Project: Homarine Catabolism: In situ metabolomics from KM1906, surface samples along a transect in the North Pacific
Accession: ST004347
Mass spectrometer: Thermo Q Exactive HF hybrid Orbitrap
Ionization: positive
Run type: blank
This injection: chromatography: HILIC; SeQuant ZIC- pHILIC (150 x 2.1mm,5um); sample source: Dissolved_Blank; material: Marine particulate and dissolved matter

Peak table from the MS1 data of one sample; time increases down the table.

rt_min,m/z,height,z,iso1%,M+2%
15.74,366.917,1.8e4,-,-,-
15.74,139.075,1.5e4,-,-,-
15.76,93.045,1.8e4,-,-,-
15.76,625.849,1.6e4,-,-,-
15.78,573.912,2.6e4,-,-,-
15.78,417.957,2.1e4,-,-,-
15.78,169.086,1.9e4,-,-,-
15.79,513.946,3.6e4,-,-,-
15.81,101.108,1.6e4,-,-,-
15.82,392.960,4.4e4,-,-,-
15.82,591.923,2.1e4,-,-,-
15.82,134.096,1.7e4,-,-,-
15.84,96.056,4.8e4,-,-,-
15.84,120.056,4.5e4,-,-,-
15.84,495.935,4.1e4,-,-,-
15.84,85.051,4.0e4,-,-,-
15.84,295.973,2.7e4,-,-,-
15.84,97.051,2.0e4,-,-,-
15.84,136.062,2.0e4,-,-,-
15.85,137.057,3.0e4,-,-,-
15.85,113.046,2.5e4,-,-,-
15.85,86.097,2.0e4,-,-,-
15.85,124.040,1.7e4,-,-,-
15.85,144.081,1.6e4,-,-,-
15.85,494.938,1.6e4,-,-,-
15.87,99.067,2.4e4,-,-,-
15.88,127.087,2.1e4,-,-,-
15.88,214.905,1.6e4,-,-,-
15.90,70.041,1.9e4,-,-,-
15.90,179.064,1.8e4,-,-,-
15.92,182.027,1.7e4,-,-,-
15.92,213.077,1.7e4,-,-,-
15.92,320.969,1.7e4,-,-,-
15.95,84.058,1.9e4,-,-,-
15.99,468.942,2.5e4,-,-,-
15.99,170.118,1.7e4,-,-,-
16.01,77.039,3.8e4,-,-,-
16.01,521.876,1.9e4,-,-,-
16.01,158.096,1.6e4,-,-,-
16.02,522.872,3.2e4,-,-,-
16.02,133.097,2.9e4,-,-,-
16.02,232.114,1.7e4,-,-,-
16.04,357.973,2.9e4,-,-,-
16.04,164.921,1.8e4,-,-,-
16.04,704.823,1.8e4,-,-,-
16.04,548.869,1.6e4,-,-,-
16.09,435.951,3.3e4,-,-,-
16.12,604.865,1.6e4,-,-,-
16.17,656.845,2.2e4,-,-,-
16.17,101.035,1.9e4,-,-,-
16.17,174.112,1.7e4,-,-,-
16.17,99.044,1.7e4,-,-,-
16.17,625.849,1.6e4,-,-,-
16.18,500.890,4.3e4,-,-,-
16.18,595.882,1.8e4,-,-,-
16.18,416.373,1.7e4,-,-,-
16.18,156.991,1.6e4,-,-,-
16.20,229.199,1.6e4,-,-,-
16.20,112.095,1.5e4,-,-,-
16.21,578.868,3.9e4,1,48,-
16.21,626.846,2.2e4,-,-,-
16.21,125.107,1.8e4,-,-,-
16.21,358.201,1.7e4,-,-,-
16.21,700.852,1.5e4,-,-,-
16.23,517.904,2.0e4,-,-,-
16.23,93.045,1.5e4,-,-,-
16.24,195.088,1.9e4,-,-,-
16.26,129.091,1.7e4,-,-,-
16.28,577.871,2.1e4,-,-,-
16.28,139.050,1.6e4,-,-,-
16.31,390.964,5.2e4,-,-,-
16.31,447.347,1.7e4,-,-,-
16.31,227.266,1.5e4,-,-,-
16.32,244.933,5.2e4,-,-,-
16.32,362.928,2.9e4,-,-,-
16.32,384.403,1.8e4,-,-,-
16.32,121.101,1.7e4,-,-,-
16.32,581.842,1.6e4,-,-,-
16.34,284.295,1.5e4,-,-,-
16.35,494.938,2.1e4,-,-,-
16.35,261.121,1.8e4,-,-,-
16.35,189.113,1.6e4,-,-,-
16.35,595.881,1.5e4,-,-,-
16.37,356.279,1.9e4,-,-,-
16.38,502.882,2.2e4,-,-,-
16.38,499.894,2.2e4,-,-,-
16.38,174.113,2.1e4,-,-,-
16.38,404.859,1.7e4,-,-,-
16.38,127.112,1.6e4,-,-,-
16.38,72.045,1.5e4,-,-,-
16.42,597.878,1.9e4,-,-,-
16.43,233.122,1.5e4,-,-,-
16.46,320.969,1.5e4,-,-,-
16.48,212.165,1.9e4,-,-,-
16.48,227.268,1.6e4,-,-,-
16.49,622.876,1.6e4,-,-,-
16.51,97.051,1.6e4,-,-,-
16.51,277.098,1.5e4,-,-,-
16.54,195.122,1.7e4,-,-,-
16.54,216.159,1.5e4,-,-,-
16.60,136.076,1.8e4,-,-,-
16.60,73.077,1.8e4,-,-,-
16.60,471.936,1.5e4,-,-,-
16.62,232.114,1.5e4,-,-,-
16.64,139.075,1.9e4,-,-,-
16.65,124.041,1.9e4,-,-,-
16.68,125.107,1.7e4,-,-,-
16.70,77.039,3.8e4,-,-,-
16.70,123.081,1.7e4,-,-,-
16.70,166.064,1.6e4,-,-,-
16.71,266.915,1.8e4,-,-,-
16.71,145.985,1.5e4,-,-,-
16.76,227.267,1.5e4,-,-,-
16.78,77.039,3.8e4,-,-,-
16.82,289.248,1.7e4,-,-,-
16.84,547.915,1.6e4,-,-,-
16.84,180.102,1.6e4,-,-,-
16.87,600.849,3.2e4,-,-,-
16.87,173.081,1.5e4,-,-,-
16.92,426.884,1.9e4,-,-,-
16.92,604.821,1.6e4,-,-,-
16.93,211.169,1.5e4,-,-,-
17.00,626.846,1.8e4,-,-,-
17.00,243.937,1.6e4,-,-,-
17.01,70.041,1.9e4,-,-,-
17.01,214.984,1.7e4,-,-,-
17.01,135.067,1.7e4,-,-,-
17.01,166.064,1.6e4,-,-,-
17.03,96.056,4.0e4,-,-,-
17.03,207.018,2.0e4,-,-,-
17.03,384.403,1.6e4,-,-,-
17.03,106.065,1.5e4,-,-,-
17.03,63.064,1.5e4,-,-,-
17.06,582.839,3.4e4,-,-,-
17.07,195.122,1.7e4,-,-,-
17.07,144.081,1.5e4,-,-,-
17.09,86.097,1.6e4,-,-,-
17.11,304.899,4.0e4,-,-,-
17.11,179.064,1.9e4,-,-,-
17.12,111.039,1.7e4,-,-,-
17.12,101.079,1.6e4,-,-,-
17.18,440.906,2.8e4,-,-,-
17.18,678.827,1.9e4,-,-,-
17.18,169.086,1.8e4,-,-,-
17.20,322.910,9.5e4,-,-,-
17.20,338.870,2.3e4,-,-,-
17.20,383.876,2.1e4,-,-,-
17.20,178.123,1.7e4,-,-,-
17.21,399.891,6.6e4,-,-,-
17.23,395.920,5.2e4,-,-,-
17.25,144.927,6.4e4,-,-,-
17.25,321.914,3.3e4,-,-,-
17.25,344.892,2.4e4,-,-,-
17.25,381.880,2.3e4,-,-,-
17.25,139.075,1.7e4,-,-,-
17.26,77.039,3.7e4,-,-,-
17.26,268.893,1.9e4,-,-,-
17.31,250.051,2.2e4,-,-,-
17.32,318.939,4.8e4,-,-,-
17.32,240.918,2.4e4,-,-,-
17.34,473.897,2.9e4,-,-,-
17.34,213.278,1.7e4,-,-,-
17.34,279.903,1.5e4,-,-,-
17.34,655.848,1.5e4,-,-,-
17.39,278.903,6.2e4,-,-,-
17.39,120.972,1.9e4,-,-,-
17.39,179.064,1.6e4,-,-,-
17.40,202.922,5.8e4,-,-,-
17.40,151.097,2.0e4,-,-,-
17.40,157.122,1.8e4,-,-,-
17.40,317.942,1.6e4,-,-,-
17.42,162.929,7.1e4,-,-,-
17.42,106.972,1.8e4,-,-,-
17.42,375.938,1.7e4,-,-,-
17.42,261.121,1.5e4,-,-,-
17.43,479.863,2.5e4,-,-,-
17.43,502.882,2.1e4,-,-,-
17.43,208.934,1.8e4,-,-,-
17.43,71.050,1.6e4,-,-,-
17.45,164.921,2.8e4,-,-,-
17.45,482.836,2.0e4,-,-,-
17.45,604.821,1.9e4,-,-,-
17.45,353.936,1.7e4,-,-,-
17.47,168.946,5.3e4,-,-,-
17.47,142.948,4.6e4,-,-,-
17.47,77.039,3.6e4,-,-,-
17.47,356.880,2.1e4,-,-,-
17.48,422.869,5.1e4,-,-,-
17.48,218.936,4.1e4,-,-,-
17.48,140.959,3.3e4,-,-,-
17.48,72.045,1.8e4,-,-,-
17.48,111.117,1.8e4,-,-,-
17.48,379.902,1.7e4,-,-,-
17.48,140.107,1.7e4,-,-,-
17.48,93.041,1.6e4,-,-,-
17.48,599.853,1.5e4,-,-,-
17.50,275.928,1.5e4,-,-,-
17.51,202.144,2.0e4,-,-,-
17.54,234.918,3.8e4,-,-,-
17.54,195.088,1.6e4,-,-,-
17.56,186.944,2.1e4,-,-,-
17.56,137.096,1.5e4,-,-,-
17.57,212.212,1.6e4,-,-,-
17.59,203.956,4.1e4,-,-,-
17.59,220.925,3.9e4,-,-,-
17.59,122.006,2.9e4,-,-,-
17.61,300.885,2.8e4,-,-,-
17.61,153.127,1.8e4,-,-,-
17.61,104.107,1.8e4,-,-,-
17.62,96.958,5.0e4,-,-,-
17.62,186.952,2.7e4,-,-,-
17.62,164.971,1.9e4,-,-,-
17.62,185.154,1.7e4,-,-,-
17.64,164.930,3.2e4,-,-,-
17.64,89.060,2.0e4,-,-,-
17.67,584.791,2.6e4,-,-,-
17.67,72.045,1.5e4,-,-,-
17.70,480.818,2.2e4,-,-,-
17.70,100.040,1.9e4,-,-,-
17.70,232.114,1.6e4,-,-,-
17.72,520.355,2.8e4,-,-,-
17.72,363.844,2.2e4,-,-,-
17.72,420.332,2.1e4,-,-,-
17.73,544.799,2.1e4,-,-,-
17.73,662.769,2.0e4,-,-,-
17.73,369.860,1.7e4,-,-,-
17.73,216.159,1.5e4,-,-,-
17.75,93.045,1.8e4,-,-,-
17.75,490.893,1.5e4,-,-,-
17.76,77.039,3.7e4,-,-,-
17.76,182.027,2.0e4,-,-,-
17.76,127.087,1.6e4,-,-,-
17.76,153.127,1.6e4,-,-,-
17.78,264.893,4.2e4,-,-,-
17.78,439.884,2.8e4,-,-,-
17.78,303.903,1.9e4,-,-,-
17.78,170.154,1.9e4,-,-,-
17.78,227.267,1.8e4,-,-,-
17.78,175.054,1.7e4,-,-,-
17.78,240.142,1.7e4,-,-,-
17.78,75.094,1.6e4,-,-,-
17.79,781.695,4.0e4,-,-,-
17.79,592.835,3.7e4,-,-,-
17.79,602.747,3.3e4,1,49,-
17.79,352.936,2.1e4,-,-,-
17.79,624.729,2.1e4,-,-,-
17.81,536.841,9.1e4,-,-,-
17.81,776.739,7.2e4,-,-,-
17.81,754.757,5.3e4,-,-,-
17.81,793.766,5.0e4,-,-,-
17.81,771.784,4.7e4,-,-,-
17.81,798.721,4.6e4,-,-,-
17.81,568.733,4.4e4,-,-,-
17.81,788.810,3.6e4,-,-,-
17.81,542.890,3.5e4,-,-,-
17.81,516.863,2.9e4,-,-,-
17.81,517.862,2.7e4,-,-,-
17.81,357.892,2.5e4,-,-,-
17.81,759.712,2.5e4,-,-,-
17.81,344.929,2.4e4,-,-,-
17.81,535.780,2.3e4,-,-,-
17.81,540.742,2.2e4,-,-,-
17.81,562.719,2.1e4,-,-,-
17.81,136.076,1.9e4,-,-,-
17.81,521.818,1.9e4,-,-,-
17.81,574.825,1.8e4,-,-,-
17.81,325.885,1.8e4,-,-,-
17.81,579.780,1.7e4,-,-,-
17.81,276.964,1.6e4,-,-,-
17.82,502.786,7.5e4,-,-,-
17.82,298.959,3.7e4,-,-,-
17.82,803.676,3.3e4,-,-,-
17.82,547.845,3.3e4,-,-,-
17.82,302.990,2.5e4,-,-,-
17.82,562.809,2.5e4,-,-,-
17.82,581.761,2.0e4,-,-,-
17.82,337.890,1.7e4,-,-,-
17.82,140.107,1.6e4,-,-,-
17.82,786.651,1.6e4,-,-,-
17.82,462.850,1.5e4,-,-,-
17.84,285.964,6.4e4,-,-,-
17.84,569.827,3.3e4,-,-,-
17.84,808.632,2.2e4,-,-,-
17.84,258.930,2.2e4,-,-,-
17.84,539.843,2.1e4,-,-,-
17.84,103.087,2.1e4,-,-,-
17.84,197.154,2.1e4,-,-,-
17.84,522.817,1.8e4,-,-,-
17.84,420.332,1.7e4,-,-,-
17.84,286.874,1.7e4,-,-,-
17.84,88.022,1.6e4,-,-,-
17.84,210.196,1.5e4,-,-,-
17.85,362.847,8.1e4,-,-,-
17.85,300.844,5.5e4,-,-,-
17.85,382.888,4.9e4,-,-,-
17.85,597.791,4.1e4,-,-,-
17.85,319.880,3.4e4,-,-,-
17.85,495.849,1.8e4,-,-,-
17.85,213.278,1.8e4,-,-,-
17.85,340.268,1.6e4,-,-,-
17.85,129.066,1.5e4,-,-,-
17.87,278.862,4.8e4,-,-,-
17.87,341.862,3.5e4,-,-,-
17.87,462.147,1.9e4,-,-,-
17.87,384.403,1.7e4,-,-,-
17.87,84.058,1.6e4,-,-,-
17.89,105.070,2.1e4,-,-,-
17.89,166.064,1.9e4,-,-,-
17.89,124.041,1.7e4,-,-,-
17.89,125.090,1.6e4,-,-,-
17.89,166.050,1.5e4,-,-,-
17.90,77.039,3.9e4,-,-,-
17.90,322.826,2.9e4,-,-,-
17.90,381.854,1.9e4,-,-,-
17.90,214.180,1.8e4,-,-,-
17.90,373.949,1.7e4,-,-,-
17.90,229.199,1.6e4,-,-,-
17.90,234.115,1.5e4,-,-,-
17.92,347.878,6.7e4,-,-,-
17.92,328.834,6.3e4,-,-,-
17.92,640.787,2.5e4,-,-,-
17.92,384.829,2.3e4,-,-,-
17.92,366.910,1.9e4,-,-,-
17.92,484.832,1.7e4,-,-,-
17.93,191.164,2.8e4,-,-,-
17.93,158.118,1.5e4,-,-,-
17.93,138.091,1.5e4,-,-,-
17.95,209.154,1.6e4,-,-,-
17.98,82.053,1.5e4,-,-,-
18.03,213.077,1.5e4,-,-,-
18.06,313.983,3.1e4,-,-,-
18.06,440.906,2.5e4,-,-,-
18.06,600.849,1.9e4,-,-,-
18.07,395.920,5.0e4,-,-,-
18.07,357.973,1.6e4,-,-,-
18.09,398.913,2.4e4,-,-,-
18.09,393.958,2.0e4,-,-,-
18.09,476.891,1.7e4,-,-,-
18.09,130.065,1.6e4,-,-,-
18.11,518.901,1.7e4,-,-,-
18.15,392.960,2.7e4,-,-,-
18.17,596.878,1.6e4,-,-,-
18.19,390.964,2.9e4,-,-,-
18.19,423.869,1.8e4,-,-,-
18.22,444.895,1.7e4,-,-,-
18.23,300.928,2.5e4,-,-,-
18.23,578.867,1.7e4,-,-,-
18.25,229.199,1.7e4,-,-,-
18.28,124.041,2.2e4,-,-,-
18.31,442.814,1.6e4,-,-,-
18.33,359.881,7.9e4,-,-,-
18.33,386.818,7.3e4,-,-,-
18.33,265.177,2.1e4,-,-,-
18.33,387.912,1.9e4,-,-,-
18.33,356.280,1.7e4,-,-,-
18.34,408.800,2.9e4,-,-,-
18.34,261.143,1.7e4,-,-,-
18.34,420.832,1.6e4,-,-,-
18.39,170.154,1.6e4,-,-,-
18.40,470.938,1.7e4,-,-,-
18.42,393.958,1.8e4,-,-,-
18.44,435.951,1.6e4,-,-,-
18.45,77.039,4.7e4,-,-,-
18.45,420.332,1.9e4,-,-,-
18.45,195.122,1.6e4,-,-,-
18.45,144.081,1.5e4,-,-,-
18.47,362.929,2.1e4,-,-,-
18.50,105.070,1.9e4,-,-,-
18.50,125.090,1.5e4,-,-,-
18.51,391.961,9.6e4,-,-,-
18.51,178.986,3.6e4,-,-,-
18.51,522.872,2.1e4,-,-,-
18.51,266.915,1.8e4,-,-,-
18.51,94.045,1.8e4,-,-,-
18.51,280.900,1.5e4,-,-,-
18.51,444.895,1.5e4,-,-,-
18.51,188.948,1.5e4,-,-,-
18.53,193.002,2.6e4,-,-,-
18.54,328.834,1.7e4,-,-,-
18.54,604.821,1.5e4,-,-,-
18.54,416.861,1.5e4,-,-,-
18.58,469.938,4.0e4,-,-,-
18.58,397.916,3.8e4,-,-,-
18.58,500.890,2.0e4,-,-,-
18.58,596.879,1.7e4,-,-,-
18.59,77.039,3.5e4,-,-,-
18.59,473.897,2.2e4,-,-,-
18.59,111.117,1.6e4,-,-,-
18.59,143.011,1.5e4,-,-,-
18.59,480.859,1.5e4,-,-,-
18.59,421.873,1.5e4,-,-,-
18.61,139.988,3.0e4,-,-,-
18.61,423.869,1.5e4,-,-,-
18.67,357.973,1.5e4,-,-,-
18.69,304.937,1.6e4,-,-,-
18.73,209.154,1.7e4,-,-,-
18.73,265.177,1.6e4,-,-,-
18.78,198.001,1.7e4,-,-,-
18.80,482.837,2.4e4,-,-,-
18.80,600.849,2.1e4,-,-,-
